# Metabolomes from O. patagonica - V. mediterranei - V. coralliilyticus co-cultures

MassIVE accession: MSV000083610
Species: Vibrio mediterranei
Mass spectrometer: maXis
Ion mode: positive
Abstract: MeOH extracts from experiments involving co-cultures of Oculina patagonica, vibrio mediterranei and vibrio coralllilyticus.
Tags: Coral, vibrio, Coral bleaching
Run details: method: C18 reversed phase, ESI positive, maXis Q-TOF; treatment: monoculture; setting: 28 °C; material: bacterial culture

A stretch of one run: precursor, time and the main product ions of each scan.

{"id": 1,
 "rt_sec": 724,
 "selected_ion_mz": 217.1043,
 "peaks": [[174.0333, 6], [185.1093, 8], [188.1255, 4], [189.1086, 10], [199.0935, 9], [217.1021, 100]]}

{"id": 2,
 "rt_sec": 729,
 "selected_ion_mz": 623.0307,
 "peaks": [[229.9183, 9], [287.9476, 7], [289.9486, 8], [291.9361, 7], [309.9550, 7], [353.9521, 13], [393.9710, 21], [395.9719, 7], [413.9833, 9], [415.9752, 10], [416.9605, 10], [455.9775, 12], [475.9904, 21], [477.9886, 29], [479.0034, 7], [539.9129, 8], [539.9480, 8], [540.0068, 69], [541.0073, 14], [558.0134, 24], [559.0162, 9], [623.0261, 100]]}

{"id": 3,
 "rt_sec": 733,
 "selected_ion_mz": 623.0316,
 "peaks": [[158.9656, 11], [167.9368, 9], [216.9207, 22], [226.9512, 56], [285.9525, 9], [289.9533, 8], [316.1558, 9], [331.9684, 10], [352.8907, 8], [371.9994, 8], [393.9732, 31], [411.9962, 9], [413.9767, 27], [415.9807, 18], [455.9806, 9], [475.9918, 16], [477.9167, 9], [477.9884, 40], [540.0032, 100], [541.0247, 8], [558.0143, 27], [623.0349, 82]]}

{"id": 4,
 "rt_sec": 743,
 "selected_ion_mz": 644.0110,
 "peaks": [[115.9718, 19], [117.9572, 13], [140.0700, 13], [186.9183, 13], [202.8938, 13], [220.9479, 16], [228.8921, 13], [244.8921, 18], [252.8554, 24], [255.8739, 15], [276.7971, 15], [286.8852, 14], [307.0052, 13], [328.9190, 15], [363.8423, 18], [385.8788, 13], [457.6789, 17], [473.2291, 14], [485.2350, 14], [515.9232, 15], [541.0518, 15], [644.0168, 100]]}

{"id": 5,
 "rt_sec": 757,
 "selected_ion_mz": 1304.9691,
 "peaks": [[246.8562, 5], [250.9294, 5], [282.9137, 6], [305.9009, 5], [323.9117, 5], [324.9008, 5], [410.8108, 5], [492.8451, 5], [683.9544, 8], [684.9803, 5], [685.3882, 6], [701.8926, 5], [701.9592, 100], [702.9650, 9], [703.9506, 42], [704.9593, 8], [705.9843, 9], [711.9413, 16], [712.9547, 6], [713.9604, 10], [878.9076, 6], [1304.9833, 17]]}

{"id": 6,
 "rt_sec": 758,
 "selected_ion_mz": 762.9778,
 "peaks": [[138.0529, 16], [201.8851, 14], [249.9005, 18], [282.8947, 15], [456.7791, 17], [459.1505, 15], [532.0115, 15], [539.9927, 28], [564.0308, 18], [602.0182, 100], [640.7798, 23], [642.1406, 23], [668.6798, 14], [675.9677, 21], [677.9628, 88], [678.2856, 19], [678.9667, 24], [695.9732, 86], [697.0573, 16], [721.9533, 73], [728.9366, 16], [739.9591, 34]]}

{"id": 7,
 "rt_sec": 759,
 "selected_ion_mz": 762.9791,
 "peaks": [[192.8867, 12], [413.9610, 15], [425.2253, 12], [490.8217, 13], [539.9402, 15], [544.0425, 13], [555.9183, 15], [571.5709, 12], [602.0123, 21], [603.0191, 12], [621.7983, 12], [622.0289, 24], [639.7841, 12], [677.9541, 100], [678.2147, 14], [695.9702, 29], [696.9678, 18], [705.9796, 17], [719.9830, 16], [721.9631, 74], [722.9761, 16], [739.9565, 28]]}

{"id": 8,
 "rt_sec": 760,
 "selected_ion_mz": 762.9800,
 "peaks": [[393.9681, 26], [455.9850, 21], [476.0017, 25], [492.2815, 19], [535.8311, 17], [540.0067, 46], [558.7866, 19], [602.0263, 100], [608.5501, 17], [638.9486, 26], [675.9774, 22], [677.9723, 95], [692.0852, 18], [693.9769, 24], [695.9746, 70], [696.9885, 17], [719.9671, 18], [721.9572, 81], [722.1761, 20], [722.9451, 32], [739.9659, 28], [752.1047, 18]]}

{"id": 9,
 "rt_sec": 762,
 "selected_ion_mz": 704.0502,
 "peaks": [[162.0098, 9], [188.9261, 17], [199.0783, 7], [230.8810, 11], [310.7825, 9], [331.8598, 8], [400.0815, 9], [421.7964, 13], [437.9652, 9], [452.2708, 8], [493.7314, 13], [533.6132, 8], [556.6403, 7], [577.6227, 9], [602.0552, 10], [603.0099, 8], [615.6252, 15], [622.0238, 13], [637.0065, 12], [644.0114, 100], [654.6896, 8], [686.9653, 9]]}

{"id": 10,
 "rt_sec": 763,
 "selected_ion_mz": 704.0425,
 "peaks": [[144.9732, 12], [457.7316, 12], [526.9088, 9], [553.1880, 8], [560.7293, 8], [580.8195, 19], [590.2160, 18], [592.1320, 8], [601.9597, 9], [602.0189, 17], [602.1820, 8], [622.0443, 34], [624.0448, 10], [631.6630, 10], [634.3033, 13], [644.0145, 100], [644.3199, 9], [645.0059, 17], [646.0159, 8], [672.7667, 8], [678.9965, 13], [685.9622, 10]]}

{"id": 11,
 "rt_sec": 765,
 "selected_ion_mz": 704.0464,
 "peaks": [[248.9006, 14], [252.9411, 13], [296.1622, 14], [318.8667, 13], [362.7659, 10], [401.7962, 15], [431.1887, 15], [434.9470, 18], [474.7168, 10], [482.9502, 12], [496.9064, 14], [537.1664, 12], [546.3388, 12], [557.7360, 11], [599.8157, 11], [602.0344, 13], [622.0255, 25], [623.0394, 10], [644.0197, 100], [645.0149, 27], [646.9790, 14], [649.9881, 10]]}

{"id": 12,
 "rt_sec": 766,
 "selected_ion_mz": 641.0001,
 "peaks": [[270.8795, 33], [290.9269, 28], [307.9847, 23], [318.7952, 24], [346.3863, 23], [398.9744, 31], [439.1043, 26], [455.9978, 21], [480.2242, 23], [496.7198, 25], [500.3708, 22], [508.8909, 24], [515.7506, 21], [533.1931, 25], [541.0216, 26], [555.1828, 30], [567.3239, 28], [582.8748, 21], [602.0292, 100], [603.0005, 27], [610.6225, 20], [629.3078, 33]]}

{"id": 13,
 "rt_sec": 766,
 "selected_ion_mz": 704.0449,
 "peaks": [[186.9022, 14], [189.0742, 16], [230.8894, 10], [270.9134, 18], [301.9071, 13], [328.8937, 12], [356.7821, 14], [402.9037, 16], [466.3636, 11], [474.1065, 20], [491.7373, 11], [530.6948, 13], [540.2155, 13], [541.7419, 10], [546.6448, 11], [550.8473, 14], [554.3784, 10], [602.0170, 17], [622.0792, 13], [639.9608, 14], [644.0027, 100], [645.0064, 16]]}

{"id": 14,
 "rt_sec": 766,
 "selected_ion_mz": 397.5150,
 "peaks": [[115.9608, 74], [117.9597, 37], [118.9671, 24], [123.9942, 19], [133.9680, 100], [157.9700, 19], [212.9179, 24], [228.0015, 22], [241.0722, 17], [252.9291, 18], [277.9661, 35], [281.9951, 25], [286.9706, 19], [287.9693, 52], [315.0130, 17], [317.9806, 18], [327.9887, 24], [338.1953, 27], [338.9970, 26], [347.9894, 22], [353.9709, 23], [354.0883, 19]]}

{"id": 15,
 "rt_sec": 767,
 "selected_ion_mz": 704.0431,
 "peaks": [[266.9065, 12], [353.2012, 11], [360.8575, 11], [379.2133, 10], [454.8307, 9], [519.6658, 8], [540.0298, 9], [540.8288, 8], [542.9966, 9], [583.9224, 10], [590.5701, 12], [602.0301, 10], [602.6453, 13], [605.0681, 8], [622.0328, 16], [635.6714, 8], [641.0123, 11], [643.8859, 11], [644.0132, 100], [645.0035, 14], [677.9852, 11], [685.9543, 10]]}

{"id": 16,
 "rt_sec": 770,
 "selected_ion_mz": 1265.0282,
 "peaks": [[140.0647, 8], [267.8789, 7], [441.2999, 9], [465.8427, 8], [516.7295, 8], [549.6829, 5], [606.6767, 5], [617.5951, 6], [622.0134, 14], [622.0522, 16], [643.8593, 8], [643.9450, 5], [644.0049, 100], [645.0294, 19], [645.9939, 7], [659.2153, 6], [740.5828, 6], [834.3319, 7], [885.5558, 11], [1047.3583, 6], [1070.6941, 5], [1084.5416, 10]]}

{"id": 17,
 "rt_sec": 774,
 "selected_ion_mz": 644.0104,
 "peaks": [[208.8937, 7], [266.9237, 8], [309.9477, 5], [340.8245, 5], [404.8030, 6], [436.7657, 4], [444.7398, 7], [455.9800, 6], [466.4213, 8], [500.8889, 7], [530.6777, 6], [563.0179, 4], [566.2450, 6], [575.8342, 8], [583.0099, 6], [595.6880, 5], [600.4130, 6], [602.0241, 20], [602.0732, 6], [622.0342, 4], [637.9951, 8], [644.0142, 100]]}

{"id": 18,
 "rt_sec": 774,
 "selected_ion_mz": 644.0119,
 "peaks": [[129.9407, 14], [185.9488, 16], [197.1242, 9], [210.8842, 17], [226.8979, 13], [227.1064, 13], [228.9457, 15], [268.0862, 10], [282.9026, 10], [303.8359, 10], [426.7861, 13], [436.9741, 9], [440.7330, 11], [474.6639, 9], [493.8244, 13], [500.8392, 9], [517.9999, 24], [542.0014, 9], [569.0620, 12], [577.9506, 9], [602.0137, 27], [644.0136, 100]]}

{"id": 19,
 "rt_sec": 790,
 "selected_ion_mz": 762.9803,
 "peaks": [[133.9868, 15], [140.0688, 15], [225.0484, 24], [358.8687, 17], [385.8722, 17], [435.9826, 14], [502.0019, 14], [539.9995, 31], [564.0154, 18], [582.0114, 14], [602.0190, 18], [622.0781, 15], [623.0290, 14], [675.9568, 16], [677.9660, 100], [693.9713, 18], [695.9843, 68], [696.9749, 15], [705.9773, 14], [721.9545, 51], [739.9642, 79], [740.9490, 17]]}

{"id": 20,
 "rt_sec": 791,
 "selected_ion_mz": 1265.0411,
 "peaks": [[605.6447, 11], [616.6567, 7], [622.0316, 5], [643.8834, 9], [644.0046, 100], [645.0126, 21], [753.6094, 8], [757.6775, 10], [917.6251, 12], [959.9283, 5], [1004.6111, 10], [1148.5376, 5], [1197.4478, 10]]}

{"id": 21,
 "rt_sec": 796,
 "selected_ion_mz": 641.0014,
 "peaks": [[328.9900, 18], [340.1069, 18], [360.1461, 14], [380.7661, 12], [421.9304, 19], [467.8226, 14], [476.9713, 15], [517.9731, 13], [534.7221, 10], [539.9236, 10], [540.0165, 14], [562.0099, 14], [582.0226, 36], [602.0291, 100], [603.0332, 22], [603.3587, 11], [640.9973, 20]]}

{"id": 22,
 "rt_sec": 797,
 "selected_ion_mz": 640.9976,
 "peaks": [[413.9588, 36], [429.6877, 33], [458.8410, 45], [494.7135, 41], [540.0115, 62], [582.8243, 31], [602.0143, 100], [602.1096, 41], [603.0200, 29], [621.9678, 33]]}

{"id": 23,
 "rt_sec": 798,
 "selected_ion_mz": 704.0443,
 "peaks": [[241.9226, 9], [308.8853, 20], [344.8314, 11], [373.9642, 19], [381.0265, 8], [394.9231, 8], [396.8551, 11], [415.9915, 9], [464.7206, 7], [495.8340, 15], [516.0051, 10], [540.0093, 11], [559.9576, 7], [562.0189, 8], [582.0548, 11], [590.6598, 6], [594.9514, 9], [602.0061, 17], [602.0302, 29], [644.0104, 100], [685.9612, 9], [697.9764, 13]]}

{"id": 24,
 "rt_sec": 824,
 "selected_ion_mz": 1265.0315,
 "peaks": [[296.8777, 6], [566.7339, 6], [618.6424, 8], [622.0248, 6], [636.6147, 8], [644.0081, 100], [645.0167, 8], [645.0435, 12], [646.0124, 7], [646.9633, 11], [863.6360, 6], [864.3765, 7], [1006.6293, 9], [1008.4601, 5], [1048.1138, 9], [1179.2330, 8]]}

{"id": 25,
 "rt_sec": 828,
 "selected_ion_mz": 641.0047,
 "peaks": [[176.0632, 14], [373.9386, 12], [437.8687, 7], [440.9630, 9], [455.9742, 17], [460.7307, 11], [504.9062, 6], [517.9955, 12], [521.9952, 12], [522.8111, 11], [524.8212, 5], [539.9805, 8], [556.7959, 6], [601.0324, 5], [602.0201, 100], [603.0215, 24], [604.0278, 7], [617.9594, 7], [621.9269, 7], [635.7940, 12], [641.0030, 23]]}

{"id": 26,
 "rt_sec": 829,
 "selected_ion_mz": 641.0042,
 "peaks": [[318.6643, 13], [336.9654, 26], [349.2132, 28], [367.2006, 28], [537.8428, 17], [538.7095, 16], [543.5532, 13], [582.0346, 28], [599.1000, 25], [602.0220, 100], [603.0577, 28], [609.5174, 17]]}

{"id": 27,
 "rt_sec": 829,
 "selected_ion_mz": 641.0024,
 "peaks": [[187.9912, 16], [204.8882, 19], [233.8944, 13], [299.9972, 19], [304.9043, 21], [334.7506, 29], [363.1218, 12], [370.8266, 17], [388.7745, 19], [415.9736, 25], [420.9551, 18], [474.7944, 13], [478.8316, 13], [517.9937, 15], [518.9991, 11], [520.0717, 20], [524.8842, 18], [541.0012, 14], [582.0062, 15], [602.0135, 100], [603.0344, 12], [623.0368, 12]]}

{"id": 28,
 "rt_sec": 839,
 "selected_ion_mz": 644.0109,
 "peaks": [[249.9805, 15], [292.8752, 16], [354.0212, 16], [365.9038, 11], [394.8043, 13], [404.8479, 17], [414.8767, 11], [453.9863, 11], [457.9845, 9], [463.9253, 16], [475.9637, 17], [539.0421, 9], [559.7020, 15], [562.0046, 12], [582.0296, 19], [599.9413, 9], [602.0286, 60], [605.0756, 10], [619.9886, 16], [636.0003, 11], [637.9937, 16], [644.0060, 100]]}
